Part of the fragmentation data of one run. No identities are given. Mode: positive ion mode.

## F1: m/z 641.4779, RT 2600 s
M/Z|I(rel)
153.947|0.37
233.073|0.36
257.123|0.36
347.219|0.39
354.375|0.37
358.242|0.43
363.256|0.41
363.915|0.42
369.258|0.41
473.404|0.36
557.303|0.42
576.147|0.40
582.255|0.48
639.036|0.36
639.415|0.53
639.552|0.40
639.599|0.37
641.469|1.00

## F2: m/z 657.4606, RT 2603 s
M/Z|I(rel)
318.065|0.13
325.177|0.12
361.230|0.13
377.223|0.11
379.312|0.13
403.206|0.12
405.233|0.11
420.235|0.11
448.010|0.13
488.302|0.11
499.818|0.13
502.490|0.12
587.590|0.13
653.431|0.18
655.469|0.30
655.541|0.19
655.685|0.12
657.455|1.00

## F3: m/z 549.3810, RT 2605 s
M/Z|I(rel)
125.102|0.14
137.063|0.26
138.067|0.18
139.039|0.14
246.113|0.16
313.178|0.17
417.369|0.35
419.298|0.13
479.312|0.19
507.379|0.13
508.383|0.13
509.388|0.13
546.379|0.15
546.415|0.17
547.353|0.19
547.417|0.18
547.556|0.13
549.374|1.00

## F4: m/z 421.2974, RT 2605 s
M/Z|I(rel)
138.050|0.65
177.088|0.57
216.921|0.41
331.230|0.57
333.206|0.22
338.136|0.63
353.260|0.25
359.218|0.37
363.202|0.47
380.285|0.52
381.224|0.21
417.025|0.28
419.188|0.53
419.265|0.21
419.351|0.35
419.384|1.00

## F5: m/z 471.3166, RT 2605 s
M/Z|I(rel)
118.997|0.39
121.012|0.71
128.146|0.42
137.010|0.36
144.064|0.32
172.114|1.00
175.116|0.33
201.086|0.39
204.087|0.40
229.152|0.31
241.137|0.48
391.308|0.70
404.989|0.43
406.876|0.45
435.145|0.50
469.168|0.33
469.328|0.68
469.388|0.42

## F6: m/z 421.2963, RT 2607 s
M/Z|I(rel)
137.124|0.10
138.048|0.10
148.113|0.11
157.064|0.07
179.180|0.11
189.007|0.11
191.173|0.03
216.131|0.15
266.115|0.09
342.315|0.05
353.257|0.03
382.320|0.06
406.335|0.08
419.148|0.06
419.264|0.07
419.305|0.12
421.293|1.00

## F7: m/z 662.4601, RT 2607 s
M/Z|I(rel)
170.977|0.16
192.010|0.20
323.143|0.15
327.220|0.25
344.301|0.13
355.192|0.13
356.160|0.16
424.310|0.15
440.205|0.24
525.262|0.13
586.679|0.13
588.723|0.13
617.234|0.15
658.461|0.20
659.464|0.56
660.442|0.17
660.485|0.14
662.451|1.00

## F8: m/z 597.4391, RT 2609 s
M/Z|I(rel)
107.083|0.27
146.977|0.28
164.992|0.41
175.137|0.30
197.020|0.27
269.030|0.27
279.251|0.41
305.208|0.27
314.097|0.29
327.228|0.40
340.199|0.30
390.232|0.26
463.215|0.39
568.525|0.43
595.382|0.27
595.426|0.35
595.567|0.25
597.434|1.00

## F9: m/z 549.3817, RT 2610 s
M/Z|I(rel)
116.949|0.14
137.057|0.12
166.097|0.15
211.099|0.18
250.123|0.16
313.245|0.17
335.148|0.12
395.226|0.13
415.179|0.13
417.268|0.12
417.382|0.19
424.319|0.16
467.971|0.13
507.374|0.16
547.282|0.13
547.363|0.33
547.435|0.18
549.377|1.00

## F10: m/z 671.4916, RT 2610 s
M/Z|I(rel)
265.259|0.24
371.164|0.19
386.176|0.26
387.248|0.21
388.290|0.20
390.201|0.18
465.200|0.20
514.230|0.18
535.182|0.20
600.177|0.23
632.447|0.19
649.482|0.20
653.477|0.22
659.465|0.21
668.466|0.34
668.570|0.32
669.469|0.31
671.484|1.00

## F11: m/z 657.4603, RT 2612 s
M/Z|I(rel)
211.203|0.02
289.108|0.01
307.198|0.02
309.185|0.01
312.822|0.02
327.214|0.02
351.211|0.02
375.195|0.02
385.180|0.02
397.039|0.02
521.576|0.02
554.396|0.02
588.376|0.02
643.628|0.02
655.120|0.02
655.443|0.03
655.544|0.02
657.455|1.00

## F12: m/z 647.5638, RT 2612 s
M/Z|I(rel)
113.077|0.06
141.048|0.06
206.052|0.07
219.182|0.07
229.107|0.07
262.113|0.09
319.243|0.07
347.186|0.08
366.279|0.07
419.270|0.06
488.504|0.09
524.369|0.07
581.531|0.09
586.554|0.07
644.437|0.07
644.650|0.06
645.499|0.34
647.557|1.00

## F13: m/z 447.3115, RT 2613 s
M/Z|I(rel)
144.937|1.00
165.104|0.87
206.138|0.79
244.211|0.68
291.185|0.60
303.164|0.64
335.286|0.85
374.759|0.87
377.298|0.83
381.236|0.43
381.302|0.83
387.385|0.64
413.361|0.49
429.089|0.43
436.283|0.64
444.200|0.94
445.126|0.17
445.338|0.96

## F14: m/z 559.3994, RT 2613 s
M/Z|I(rel)
125.094|0.15
146.041|0.15
245.082|0.16
249.080|0.18
250.183|0.13
259.127|0.13
276.129|0.17
283.264|0.17
301.118|0.15
350.190|0.13
422.304|0.16
446.277|0.14
460.190|0.16
502.321|0.15
530.687|0.13
544.345|0.13
557.439|0.13
559.400|1.00

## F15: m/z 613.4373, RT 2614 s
M/Z|I(rel)
177.114|0.05
195.029|0.04
199.136|0.04
315.186|0.04
327.226|1.00
328.231|0.67
328.285|0.05
329.237|0.14
333.201|0.05
339.194|0.04
382.231|0.05
430.313|0.04
604.702|0.05
610.480|0.04
611.433|0.08
611.523|0.05
613.430|0.89

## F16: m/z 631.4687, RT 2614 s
M/Z|I(rel)
165.091|0.15
172.079|0.13
274.729|0.13
275.155|0.10
285.699|0.12
302.064|0.11
305.718|0.13
327.227|1.00
328.229|0.23
333.210|0.10
337.171|0.11
349.196|0.10
357.117|0.11
379.231|0.11
381.240|0.14
461.323|0.12
629.440|0.34
631.467|0.93

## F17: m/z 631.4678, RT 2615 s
M/Z|I(rel)
146.980|0.08
158.972|0.09
189.171|0.07
196.100|0.07
291.165|0.08
327.227|1.00
328.179|0.07
328.229|0.35
353.298|0.08
363.232|0.08
500.348|0.08
561.409|0.07
627.923|0.07
628.458|0.07
629.441|0.19
629.474|0.15
629.588|0.09
631.460|0.56

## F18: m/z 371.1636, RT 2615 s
M/Z|I(rel)
106.070|0.23
125.020|0.23
171.881|0.11
226.160|0.17
240.174|0.22
270.248|0.22
284.158|0.20
305.155|0.14
305.180|0.14
324.327|0.16
328.237|0.19
368.322|0.21
368.417|0.40
369.151|0.20
369.288|0.23
369.390|0.21
371.162|1.00

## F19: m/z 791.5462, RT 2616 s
M/Z|I(rel)
139.035|0.28
184.074|0.79
198.973|0.53
266.264|0.26
301.135|0.31
439.229|0.26
452.314|0.26
507.369|0.25
525.166|0.26
561.400|0.26
612.615|0.26
625.406|0.34
631.417|0.27
787.662|0.32
788.530|0.33
788.626|0.31
789.533|1.00
789.616|0.31

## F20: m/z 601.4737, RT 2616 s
M/Z|I(rel)
121.100|0.21
164.981|0.22
188.037|0.11
194.160|0.15
198.029|0.14
213.034|0.14
214.981|0.14
235.091|0.20
269.020|0.22
269.062|0.12
327.235|0.14
375.248|0.12
472.370|0.14
532.402|0.13
598.466|0.16
599.391|0.12
599.446|0.22
601.470|1.00

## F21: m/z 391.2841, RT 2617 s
M/Z|I(rel)
134.093|0.12
231.068|0.12
251.027|0.11
264.269|0.10
267.008|0.13
300.070|0.13
300.108|0.12
323.211|0.09
327.240|0.13
327.255|0.18
334.235|0.11
359.188|0.12
371.195|0.12
375.291|0.12
388.294|0.12
389.242|0.10
389.277|0.13
391.281|1.00

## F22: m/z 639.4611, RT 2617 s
M/Z|I(rel)
152.998|0.44
230.162|0.46
236.056|0.43
267.112|0.49
281.984|0.44
301.146|0.47
310.270|0.47
331.104|0.45
356.156|0.49
359.210|0.45
363.271|0.50
364.166|0.44
421.248|0.43
499.183|0.49
503.293|0.44
542.491|0.56
635.921|1.00
637.445|0.75

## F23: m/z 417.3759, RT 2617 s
M/Z|I(rel)
254.249|0.59
335.082|0.85
375.260|0.63
376.270|0.68
414.332|0.61
415.228|1.00
415.292|0.68
415.390|0.56

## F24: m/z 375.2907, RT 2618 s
M/Z|I(rel)
115.940|0.03
131.056|0.03
149.138|0.02
160.123|0.02
222.784|0.03
247.088|0.02
258.171|0.03
275.162|0.02
276.837|0.03
298.806|0.02
304.221|0.02
306.185|0.05
316.810|0.02
320.325|0.02
348.232|0.03
354.360|0.02
373.228|0.04
375.289|1.00

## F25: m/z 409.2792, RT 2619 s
M/Z|I(rel)
172.115|0.51
175.137|0.32
184.073|0.27
204.098|0.34
230.962|0.34
255.188|0.33
263.022|0.30
285.091|0.34
339.158|0.28
341.157|0.34
350.161|0.25
350.209|0.27
370.884|0.30
396.013|0.30
407.181|0.34
407.318|0.54
407.382|0.27
409.273|1.00

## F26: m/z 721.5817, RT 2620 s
M/Z|I(rel)
248.149|0.22
290.151|0.22
327.228|0.36
397.275|0.29
461.318|0.20
476.347|0.21
509.348|0.20
552.398|0.20
562.107|0.19
649.558|0.22
683.585|0.19
685.435|0.58
717.457|0.21
717.577|0.21
718.537|0.43
719.492|0.26
719.571|0.28
721.580|1.00

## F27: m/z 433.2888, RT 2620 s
M/Z|I(rel)
95.084|0.39
123.089|0.39
148.117|0.30
151.110|0.29
179.001|0.28
187.094|0.31
188.100|0.32
202.117|0.33
217.141|0.35
227.076|1.00
341.252|0.33
346.179|0.35
375.203|0.69
376.219|0.29
402.226|0.31
417.419|0.32
431.343|0.58
433.288|0.82

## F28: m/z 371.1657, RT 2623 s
M/Z|I(rel)
143.087|0.50
233.092|0.43
240.171|0.56
287.282|0.59
303.157|0.49
313.195|0.47
331.270|1.00
333.184|0.41
352.786|0.43
354.345|0.44
355.256|0.44
368.223|0.58
368.337|0.56
368.427|0.46
369.166|0.42
369.265|0.44
369.298|0.69
369.426|0.81

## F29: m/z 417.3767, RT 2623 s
M/Z|I(rel)
132.082|0.93
136.074|0.59
136.090|0.72
138.055|0.89
146.091|0.65
154.085|0.74
159.095|0.76
160.077|0.83
197.101|0.80
216.131|1.00
249.077|0.83
279.171|0.67
281.156|0.76
299.119|0.74
373.309|0.85
374.197|0.61
415.198|0.87
415.320|0.76

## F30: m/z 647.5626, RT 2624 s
M/Z|I(rel)
172.115|0.23
293.171|0.19
305.868|0.24
310.091|0.19
349.290|0.19
351.222|0.20
353.268|0.22
360.342|0.19
364.359|0.20
368.261|0.23
510.215|0.19
553.370|0.21
630.453|0.22
644.591|0.26
644.947|0.20
645.412|1.00
645.486|0.95
647.555|0.80

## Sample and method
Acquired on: maXis
Study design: Mass spectrometry of mouse samples from a maternal immune stimulation model of autism. Samples cover feces, intestine, cecum, brain and serum, plus plant feed and control runs.
Run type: medium control
Dose: 8 mg per 100 uL
Material: plant feed
Title: Autism MIA mouse model 20140808
Accession: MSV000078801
